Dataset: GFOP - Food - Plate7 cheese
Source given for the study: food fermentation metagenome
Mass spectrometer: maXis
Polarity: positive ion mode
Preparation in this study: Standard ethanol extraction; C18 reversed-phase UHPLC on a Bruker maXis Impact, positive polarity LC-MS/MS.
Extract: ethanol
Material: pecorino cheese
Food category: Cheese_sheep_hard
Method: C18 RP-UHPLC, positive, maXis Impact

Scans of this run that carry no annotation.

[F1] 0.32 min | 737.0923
(116.0704, 24%)|(622.0288, 100%)|(623.0305, 14%)

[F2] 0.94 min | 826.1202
(188.0695, 25%)|(205.0968, 18%)|(622.0285, 100%)|(623.0325, 17%)

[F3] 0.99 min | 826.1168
(188.0698, 26%)|(189.0724, 5%)|(205.0949, 13%)|(622.0275, 100%)|(623.0311, 11%)

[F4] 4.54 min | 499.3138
(70.0655, 32%)|(86.0975, 63%)|(118.0874, 15%)|(155.0823, 25%)|(183.1498, 45%)|
(197.1020, 13%)|(211.1437, 21%)|(231.1707, 58%)|(239.1502, 63%)|(240.1556, 22%)|
(256.1761, 35%)|(265.1667, 100%)|(274.1548, 18%)|(279.1611, 15%)|(296.1713, 27%)|
(313.1971, 35%)|(313.6931, 64%)|(314.1945, 33%)|(327.6913, 64%)|(328.1892, 43%)|
(410.2514, 16%)|(413.2303, 16%)

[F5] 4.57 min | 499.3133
(70.0663, 23%)|(86.0980, 49%)|(115.0879, 15%)|(183.1507, 50%)|(185.1071, 16%)|
(211.1457, 22%)|(226.1162, 16%)|(231.1708, 57%)|(239.1504, 66%)|(240.1535, 16%)|
(256.1727, 43%)|(265.1652, 100%)|(266.1630, 21%)|(274.1541, 16%)|(296.1689, 27%)|
(313.1996, 43%)|(313.6899, 35%)|(314.1980, 37%)|(327.6885, 69%)|(328.1900, 36%)|
(339.1757, 20%)|(413.2340, 21%)

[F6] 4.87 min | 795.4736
(169.1324, 17%)|(183.1497, 27%)|(197.1275, 17%)|(199.1069, 33%)|(209.0922, 26%)|
(211.1441, 28%)|(227.1026, 26%)|(231.1706, 53%)|(280.1656, 39%)|(308.1617, 16%)|
(324.2262, 15%)|(326.1707, 33%)|(393.2485, 28%)|(439.2559, 19%)|(441.3069, 36%)|
(478.2681, 18%)|(552.3216, 14%)|(614.8441, 15%)|(680.3923, 18%)|(736.9307, 17%)|
(737.4366, 18%)|(795.4728, 100%)

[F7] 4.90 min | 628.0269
(70.0658, 14%)|(86.0963, 31%)|(118.0844, 8%)|(136.0751, 100%)|(137.0782, 8%)|
(169.1344, 24%)|(181.0965, 54%)|(183.1477, 18%)|(197.1287, 18%)|(211.1432, 9%)|
(231.1700, 50%)|(258.0775, 7%)|(258.1073, 15%)|(264.1349, 10%)|(275.1024, 18%)|
(292.1288, 77%)|(293.1319, 12%)|(310.2128, 8%)|(421.1720, 40%)|(422.1749, 8%)|
(510.8055, 14%)|(617.2943, 9%)

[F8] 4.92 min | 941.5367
(136.0756, 51%)|(169.1330, 13%)|(181.0970, 30%)|(197.1274, 17%)|(211.1434, 17%)|
(231.1700, 18%)|(258.1084, 14%)|(275.1023, 15%)|(292.1288, 97%)|(293.1323, 17%)|
(421.1714, 73%)|(422.1747, 16%)|(441.3074, 34%)|(617.2941, 16%)|(730.3764, 21%)|
(730.9513, 24%)|(731.4534, 22%)|(825.9553, 17%)|(826.4523, 13%)|(882.4968, 12%)|
(882.9972, 13%)|(941.5368, 100%)

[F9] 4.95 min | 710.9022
(70.0674, 8%)|(166.0866, 17%)|(199.1068, 24%)|(217.1349, 9%)|(227.1024, 100%)|
(228.1074, 13%)|(245.1292, 8%)|(253.1654, 12%)|(265.1554, 22%)|(298.1771, 14%)|
(326.1721, 38%)|(343.7228, 13%)|(392.2479, 18%)|(465.7817, 10%)|(471.2249, 10%)|
(491.2459, 31%)|(615.3928, 17%)|(616.3997, 11%)|(658.4415, 11%)|(686.4309, 45%)|
(687.4434, 19%)|(688.4431, 8%)

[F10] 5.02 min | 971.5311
(120.0808, 46%)|(136.0751, 100%)|(169.1334, 71%)|(197.1284, 56%)|(231.1699, 93%)|
(258.1078, 48%)|(292.1290, 48%)|(441.3071, 53%)|(730.9537, 58%)|(731.4538, 57%)|
(860.1689, 54%)|(860.5032, 59%)|(870.8248, 43%)|(909.1910, 45%)|(909.5234, 52%)|
(909.8607, 43%)|(919.8480, 48%)|(946.8859, 45%)|(947.2193, 59%)|(947.5534, 48%)|
(957.5435, 58%)|(957.8771, 55%)

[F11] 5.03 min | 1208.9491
(136.0754, 42%)|(226.1557, 47%)|(231.1698, 50%)|(441.3080, 84%)|(730.9545, 100%)|
(731.4543, 87%)|(787.4799, 42%)|(859.8370, 49%)|(860.1747, 43%)|(909.1935, 63%)|
(946.5463, 69%)|(946.8851, 82%)|(947.2134, 66%)|(984.5844, 73%)|(984.9116, 50%)|
(1094.6711, 48%)|(1124.2979, 59%)|(1124.6366, 82%)|(1124.9709, 94%)|(1125.3070, 60%)|
(1151.6941, 92%)|(1152.7010, 57%)

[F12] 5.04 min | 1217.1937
(231.1708, 35%)|(441.3085, 76%)|(730.9532, 100%)|(731.4546, 86%)|(786.9777, 40%)|
(919.8488, 42%)|(920.1793, 39%)|(957.2059, 42%)|(957.5433, 71%)|(957.8782, 51%)|
(994.9052, 38%)|(995.2414, 56%)|(995.5706, 47%)|(1094.6704, 37%)|(1134.9569, 60%)|
(1135.2887, 97%)|(1135.6265, 83%)|(1135.9614, 76%)|(1136.2965, 37%)|(1151.6976, 91%)|
(1152.6912, 52%)|(1217.1968, 62%)

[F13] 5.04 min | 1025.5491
(120.0807, 34%)|(136.0731, 19%)|(183.1482, 28%)|(226.1194, 20%)|(231.1694, 22%)|
(296.1581, 24%)|(323.1710, 46%)|(377.2171, 19%)|(392.1934, 40%)|(395.2268, 38%)|
(410.2097, 23%)|(491.2603, 28%)|(526.2708, 35%)|(532.7646, 27%)|(533.2677, 22%)|
(533.3076, 32%)|(582.2950, 19%)|(640.3658, 100%)|(641.3704, 45%)|(673.3358, 40%)|
(929.4991, 19%)|(930.1718, 19%)

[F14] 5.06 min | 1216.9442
(441.3086, 79%)|(730.9536, 86%)|(731.4553, 91%)|(786.9808, 53%)|(870.8274, 35%)|
(919.8504, 41%)|(920.1810, 40%)|(957.2118, 37%)|(957.5427, 68%)|(957.8751, 57%)|
(994.9030, 40%)|(995.2401, 64%)|(995.5707, 53%)|(1094.6725, 38%)|(1134.9580, 55%)|
(1135.2942, 100%)|(1135.6292, 85%)|(1135.9581, 64%)|(1136.2946, 37%)|(1151.6958, 72%)|
(1152.6973, 55%)|(1216.9412, 66%)

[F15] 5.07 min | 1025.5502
(183.1488, 22%)|(187.1073, 19%)|(226.1192, 20%)|(231.1693, 31%)|(296.1635, 17%)|
(323.1708, 44%)|(367.2330, 16%)|(377.2144, 17%)|(392.1942, 34%)|(395.2265, 23%)|
(410.2016, 26%)|(491.2602, 20%)|(509.2679, 14%)|(526.2732, 24%)|(532.7667, 26%)|
(533.3110, 23%)|(640.3680, 100%)|(641.3671, 30%)|(673.3384, 26%)|(674.3369, 17%)|
(859.7941, 18%)|(929.8328, 15%)

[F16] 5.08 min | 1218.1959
(441.3061, 69%)|(730.9524, 83%)|(731.4545, 72%)|(787.4788, 34%)|(919.5127, 34%)|
(919.8516, 47%)|(920.1816, 37%)|(957.2062, 39%)|(957.5447, 71%)|(957.8776, 57%)|
(994.9027, 39%)|(995.2370, 51%)|(995.5731, 43%)|(1049.6047, 39%)|(1092.2782, 35%)|
(1134.9594, 50%)|(1135.2920, 94%)|(1135.6259, 100%)|(1135.9614, 64%)|(1151.6960, 65%)|
(1152.6975, 46%)|(1216.6936, 42%)

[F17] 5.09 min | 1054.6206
(136.0753, 21%)|(181.0971, 12%)|(199.1809, 24%)|(227.1757, 34%)|(258.1083, 14%)|
(292.1291, 36%)|(390.2388, 22%)|(405.2131, 12%)|(421.1724, 35%)|(422.1750, 11%)|
(441.3059, 35%)|(518.2975, 27%)|(534.2540, 15%)|(619.3453, 13%)|(640.3646, 11%)|
(647.3411, 65%)|(648.3424, 27%)|(843.4639, 14%)|(939.0376, 16%)|(939.5439, 12%)|
(956.5474, 17%)|(1054.6205, 100%)

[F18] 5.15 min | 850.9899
(169.1326, 69%)|(183.1493, 26%)|(197.1284, 19%)|(211.1430, 33%)|(231.1691, 65%)|
(324.2292, 23%)|(338.1355, 51%)|(409.2080, 59%)|(410.2122, 12%)|(437.2035, 100%)|
(438.2048, 25%)|(441.3069, 61%)|(442.3111, 15%)|(510.8031, 12%)|(550.2875, 42%)|
(551.2937, 18%)|(607.3105, 17%)|(630.8398, 12%)|(631.3441, 14%)|(711.3971, 15%)|
(730.9485, 14%)|(735.9103, 20%)

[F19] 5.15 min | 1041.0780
(226.1196, 5%)|(229.1548, 100%)|(230.1584, 12%)|(312.1694, 5%)|(340.1612, 22%)|
(342.2391, 15%)|(346.1782, 5%)|(453.2451, 13%)|(566.3303, 9%)|(613.3348, 9%)|
(738.8931, 7%)|(751.3759, 4%)|(794.4678, 6%)|(869.9611, 12%)|(870.4617, 12%)|
(870.9619, 7%)|(875.4663, 9%)|(876.4659, 5%)|(926.5060, 5%)|(926.9959, 5%)|
(927.5093, 4%)

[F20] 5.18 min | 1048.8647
(136.0763, 67%)|(169.1324, 86%)|(185.1651, 49%)|(197.1283, 75%)|(213.1602, 52%)|
(229.1524, 79%)|(231.1704, 100%)|(258.1075, 50%)|(292.1280, 64%)|(310.2141, 93%)|
(421.1718, 46%)|(441.3072, 76%)|(646.3812, 43%)|(646.7158, 39%)|(730.9515, 89%)|
(731.4532, 87%)|(910.8438, 51%)|(911.1855, 61%)|(911.5148, 48%)|(911.8473, 37%)|
(1042.6034, 34%)|(1043.1008, 39%)

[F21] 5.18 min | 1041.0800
(136.0742, 5%)|(226.1193, 10%)|(229.1543, 100%)|(230.1583, 18%)|(312.1694, 5%)|
(340.1603, 18%)|(342.2362, 12%)|(425.2516, 5%)|(453.2456, 14%)|(566.3339, 9%)|
(613.3314, 8%)|(738.9021, 6%)|(739.3991, 6%)|(794.4813, 6%)|(795.4799, 4%)|
(869.9647, 12%)|(870.4635, 7%)|(870.9597, 5%)|(875.4694, 13%)|(876.4637, 8%)|
(926.5001, 6%)|(927.5124, 5%)

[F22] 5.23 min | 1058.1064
(86.0971, 43%)|(120.0802, 47%)|(136.0750, 86%)|(169.1322, 100%)|(185.1642, 55%)|
(197.1285, 87%)|(211.1435, 36%)|(213.1599, 60%)|(231.1692, 97%)|(258.1078, 58%)|
(292.1292, 54%)|(310.2127, 94%)|(421.1712, 52%)|(441.3072, 80%)|(615.8718, 36%)|
(730.9526, 93%)|(731.4555, 91%)|(781.4545, 42%)|(781.7872, 36%)|(921.5100, 44%)|
(921.8431, 47%)|(922.1741, 41%)

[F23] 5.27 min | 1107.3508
(120.0818, 14%)|(197.1280, 11%)|(229.1540, 25%)|(296.1966, 13%)|(323.1740, 28%)|
(377.2225, 14%)|(392.1917, 33%)|(395.2304, 27%)|(410.2038, 25%)|(453.2489, 14%)|
(491.2631, 21%)|(526.2716, 21%)|(543.3171, 15%)|(640.3669, 100%)|(641.3668, 47%)|
(642.3724, 12%)|(645.3392, 11%)|(673.3423, 26%)|(787.4299, 13%)|(1038.5812, 11%)|
(1038.9015, 15%)|(1039.2385, 11%)

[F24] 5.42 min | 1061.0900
(197.1284, 13%)|(226.1155, 11%)|(244.1659, 33%)|(263.1377, 12%)|(296.1964, 20%)|
(340.1614, 29%)|(453.2446, 11%)|(541.2957, 19%)|(566.3308, 16%)|(613.3354, 15%)|
(726.8992, 100%)|(727.4010, 84%)|(727.9021, 39%)|(728.4042, 15%)|(836.4913, 9%)|
(864.4593, 11%)|(869.9656, 11%)|(870.4702, 23%)|(870.9763, 12%)|(875.4713, 23%)|
(935.5563, 15%)|(936.5611, 13%)

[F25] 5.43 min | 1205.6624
(197.1250, 8%)|(245.1134, 100%)|(246.1205, 10%)|(395.2636, 8%)|(441.3099, 8%)|
(455.2693, 13%)|(456.2683, 10%)|(501.7425, 8%)|(533.3118, 8%)|(541.3011, 14%)|
(555.3334, 11%)|(583.2561, 8%)|(583.3205, 45%)|(584.3275, 14%)|(827.4319, 31%)|
(828.4266, 19%)|(869.9598, 10%)|(870.4659, 10%)|(875.4611, 15%)|(935.5529, 10%)|
(977.5717, 8%)|(1151.6949, 8%)

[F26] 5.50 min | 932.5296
(86.0974, 32%)|(136.0750, 100%)|(169.1324, 56%)|(183.1481, 37%)|(197.1275, 52%)|
(211.1446, 34%)|(231.1709, 92%)|(258.1094, 34%)|(292.1301, 45%)|(339.2009, 35%)|
(410.2410, 32%)|(421.1674, 30%)|(441.3058, 58%)|(541.2800, 32%)|(667.8436, 51%)|
(668.3486, 38%)|(688.3508, 34%)|(730.9536, 33%)|(731.4550, 43%)|(801.4280, 46%)|
(914.5159, 73%)|(915.5168, 45%)

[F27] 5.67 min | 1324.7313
(227.1037, 36%)|(263.1426, 15%)|(312.1936, 14%)|(340.1863, 33%)|(342.1793, 12%)|
(395.2674, 11%)|(453.2451, 11%)|(455.2682, 19%)|(489.2378, 100%)|(490.2425, 29%)|
(491.2371, 12%)|(523.2891, 10%)|(541.2991, 25%)|(583.3231, 61%)|(584.3264, 22%)|
(682.3926, 11%)|(927.0070, 10%)|(935.5571, 18%)|(988.5518, 17%)|(1071.5570, 48%)|
(1072.5599, 22%)|(1253.7021, 12%)

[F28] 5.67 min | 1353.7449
(199.1067, 10%)|(227.1038, 23%)|(296.1946, 16%)|(300.1879, 13%)|(340.1854, 30%)|
(440.2517, 12%)|(455.2650, 18%)|(489.2372, 100%)|(490.2416, 23%)|(491.2376, 10%)|
(523.2889, 11%)|(541.2993, 11%)|(566.3334, 11%)|(583.3252, 63%)|(584.3229, 24%)|
(808.4285, 11%)|(809.4142, 10%)|(935.5526, 12%)|(1071.5521, 46%)|(1072.5645, 30%)|
(1073.5479, 14%)|(1075.5897, 11%)

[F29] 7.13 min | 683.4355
(622.0228, 11%)|(683.4366, 100%)

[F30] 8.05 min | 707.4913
(247.2059, 3%)|(707.4957, 100%)

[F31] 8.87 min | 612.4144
(184.0781, 4%)|(612.4160, 100%)

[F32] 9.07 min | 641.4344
(639.4142, 4%)|(641.4368, 100%)

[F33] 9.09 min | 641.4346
(171.0154, 4%)|(391.3113, 5%)|(641.4376, 100%)

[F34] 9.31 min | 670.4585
(622.0347, 3%)|(667.4064, 4%)|(670.4557, 100%)

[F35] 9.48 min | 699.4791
(698.9199, 4%)|(699.3766, 5%)|(699.4759, 100%)

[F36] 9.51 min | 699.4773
(699.4792, 100%)

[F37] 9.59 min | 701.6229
(131.0862, 4%)|(355.2946, 17%)|(367.3030, 4%)|(384.3268, 100%)|(385.3314, 29%)|
(401.3532, 48%)|(402.3576, 18%)|(665.5978, 37%)|(666.6094, 13%)|(698.4741, 26%)|
(698.9709, 13%)|(699.4767, 34%)|(699.9774, 18%)

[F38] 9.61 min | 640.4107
(87.0451, 5%)|(617.4130, 5%)|(640.4102, 100%)

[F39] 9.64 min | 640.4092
(617.4096, 10%)|(617.9135, 12%)|(640.4089, 100%)

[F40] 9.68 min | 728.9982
(117.0903, 4%)|(184.0761, 5%)|(729.0014, 100%)

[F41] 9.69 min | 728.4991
(505.3336, 3%)|(728.5005, 100%)

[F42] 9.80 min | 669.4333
(646.4244, 8%)|(646.9277, 7%)|(647.4421, 4%)|(667.0986, 3%)|(667.4062, 9%)|
(669.4321, 100%)

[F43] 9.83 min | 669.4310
(622.0370, 5%)|(646.4272, 10%)|(646.9323, 4%)|(667.3977, 16%)|(669.4317, 100%)

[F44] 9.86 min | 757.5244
(184.0745, 24%)|(755.4543, 14%)|(757.5209, 100%)

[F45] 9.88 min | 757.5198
(117.0886, 2%)|(184.0735, 12%)|(755.4506, 6%)|(757.5217, 100%)

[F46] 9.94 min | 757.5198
(184.0731, 4%)|(313.2037, 1%)|(447.2954, 1%)|(451.3435, 1%)|(621.4210, 1%)|
(755.4521, 2%)|(757.5203, 100%)

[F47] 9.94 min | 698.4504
(87.0440, 3%)|(200.1283, 2%)|(675.4497, 7%)|(675.9434, 3%)|(698.4523, 100%)

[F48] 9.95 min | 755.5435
(157.1018, 51%)|(184.0729, 100%)|(186.1219, 35%)|(447.3028, 30%)|(505.3342, 26%)

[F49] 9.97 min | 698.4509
(87.0442, 3%)|(475.2986, 2%)|(675.4516, 10%)|(675.9518, 7%)|(676.4319, 3%)|
(698.4529, 100%)

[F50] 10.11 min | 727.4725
(417.2498, 2%)|(704.4703, 3%)|(705.4790, 2%)|(727.4719, 100%)

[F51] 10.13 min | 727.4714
(87.0443, 2%)|(157.1228, 2%)|(533.3271, 1%)|(704.4589, 4%)|(704.9718, 5%)|
(707.4422, 1%)|(727.4729, 100%)

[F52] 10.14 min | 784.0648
(115.0755, 56%)|(175.1314, 58%)|(184.0747, 100%)|(186.1221, 62%)|(284.8109, 67%)|
(447.2992, 94%)|(621.4241, 66%)

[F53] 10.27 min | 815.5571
(175.1325, 4%)|(184.0742, 19%)|(185.0743, 2%)|(447.2995, 2%)|(815.5614, 100%)

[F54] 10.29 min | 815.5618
(117.0894, 1%)|(184.0731, 11%)|(185.0798, 1%)|(186.1267, 2%)|(389.2526, 1%)|
(447.2989, 2%)|(505.3358, 2%)|(563.3777, 2%)|(621.4172, 1%)|(679.4486, 1%)|
(738.5124, 1%)|(815.5627, 100%)

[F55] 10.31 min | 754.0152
(176.0666, 79%)|(417.2478, 76%)|(591.3716, 63%)|(733.4819, 83%)|(733.9976, 100%)|
(734.5046, 91%)

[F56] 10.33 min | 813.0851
(117.0917, 18%)|(175.1327, 14%)|(184.0737, 100%)|(186.1207, 26%)|(389.2543, 35%)|
(447.3015, 30%)|(505.3363, 30%)|(621.4257, 27%)|(679.4623, 16%)|(735.4848, 14%)|
(737.4996, 15%)

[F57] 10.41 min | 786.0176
(184.0723, 12%)|(284.8170, 8%)|(479.3786, 5%)|(783.5333, 3%)|(786.0187, 100%)

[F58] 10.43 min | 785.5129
(99.0793, 2%)|(157.1255, 1%)|(184.0728, 5%)|(417.2525, 2%)|(475.2895, 2%)|
(479.3756, 2%)|(533.3317, 2%)|(591.3752, 2%)|(762.5125, 3%)|(763.5087, 1%)|
(764.0226, 2%)|(785.5162, 100%)

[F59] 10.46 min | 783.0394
(87.0450, 96%)|(115.0704, 50%)|(184.0739, 100%)|(417.2446, 48%)|(475.2897, 93%)|
(533.3268, 49%)|(698.9420, 61%)|(762.5190, 94%)|(763.0355, 84%)|(763.5343, 74%)

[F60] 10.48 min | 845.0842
(157.1237, 2%)|(184.0736, 2%)|(284.8119, 2%)|(621.4289, 2%)|(679.4519, 2%)|
(680.4663, 2%)|(737.5006, 1%)|(843.4929, 3%)|(843.5726, 9%)|(845.0830, 100%)
